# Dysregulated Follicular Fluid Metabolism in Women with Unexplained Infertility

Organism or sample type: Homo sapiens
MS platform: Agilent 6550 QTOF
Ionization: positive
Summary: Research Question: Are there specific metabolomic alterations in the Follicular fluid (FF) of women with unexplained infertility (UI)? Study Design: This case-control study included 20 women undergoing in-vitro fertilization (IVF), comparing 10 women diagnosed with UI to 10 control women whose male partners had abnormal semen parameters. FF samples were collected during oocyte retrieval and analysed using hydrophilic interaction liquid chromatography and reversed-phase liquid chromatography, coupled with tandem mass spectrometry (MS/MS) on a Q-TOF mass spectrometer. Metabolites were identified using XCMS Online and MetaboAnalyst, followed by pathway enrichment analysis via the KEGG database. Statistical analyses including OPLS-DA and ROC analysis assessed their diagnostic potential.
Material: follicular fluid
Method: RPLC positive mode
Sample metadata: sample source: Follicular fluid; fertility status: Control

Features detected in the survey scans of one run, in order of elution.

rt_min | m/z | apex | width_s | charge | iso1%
5.21 | 299.1865 | 1.5e3 | 23 | - | -
5.21 | 304.2455 | 1.4e3 | 48 | - | -
5.21 | 208.1683 | 1.2e3 | 19 | - | -
5.21 | 266.1722 | 1.1e3 | 23 | - | -
5.28 | 203.0510 | 1.2e4 | 23 | - | -
5.28 | 183.0800 | 1.1e4 | 26 | - | -
5.28 | 108.0805 | 9.8e3 | 50 | - | -
5.28 | 281.1938 | 9.6e3 | 15 | - | -
5.28 | 167.1049 | 9.1e3 | 79 | - | -
5.28 | 149.0953 | 7.8e3 | 19 | - | -
5.28 | 109.0648 | 6.5e3 | 121 | - | -
5.28 | 209.0586 | 4.5e3 | 19 | - | -
5.28 | 169.1216 | 3.8e3 | 50 | - | -
5.28 | 301.1604 | 3.7e3 | 31 | - | -
5.28 | 353.0470 | 3.6e3 | 19 | - | -
5.28 | 330.2250 | 3.5e3 | 26 | - | -
5.28 | 259.1649 | 3.2e3 | 15 | - | -
5.28 | 423.2150 | 2.8e3 | 23 | - | -
5.28 | 269.1738 | 2.1e3 | 62 | - | -
5.28 | 105.0335 | 2.0e3 | 47 | - | -
5.28 | 212.1272 | 1.9e3 | 15 | - | -
5.28 | 266.2116 | 1.8e3 | 18 | - | -
5.28 | 169.1571 | 1.3e3 | 19 | - | -
5.34 | 264.1215 | 1.1e4 | 15 | - | -
5.34 | 533.3037 | 1.1e4 | 15 | - | -
5.34 | 222.1114 | 8.4e3 | 15 | - | -
5.34 | 372.2566 | 8.4e3 | 15 | - | -
5.34 | 183.1369 | 8.2e3 | 34 | 1 | 17
5.34 | 151.1106 | 7.6e3 | 54 | - | -
5.34 | 149.0587 | 6.3e3 | 38 | - | -
5.34 | 205.1198 | 6.1e3 | 34 | - | -
5.34 | 172.1686 | 5.1e3 | 34 | - | -
5.34 | 198.1841 | 2.3e3 | 39 | - | -
5.34 | 263.1613 | 1.6e3 | 49 | - | -
5.34 | 309.1659 | 1.3e3 | 39 | - | -
5.34 | 252.1584 | 1.0e3 | 30 | - | -
5.40 | 558.3752 | 5.7e3 | 15 | - | -
5.40 | 719.2730 | 4.0e3 | 27 | 1 | 51
5.40 | 134.0627 | 3.7e3 | 15 | - | -
5.40 | 431.1957 | 3.4e3 | 30 | - | -
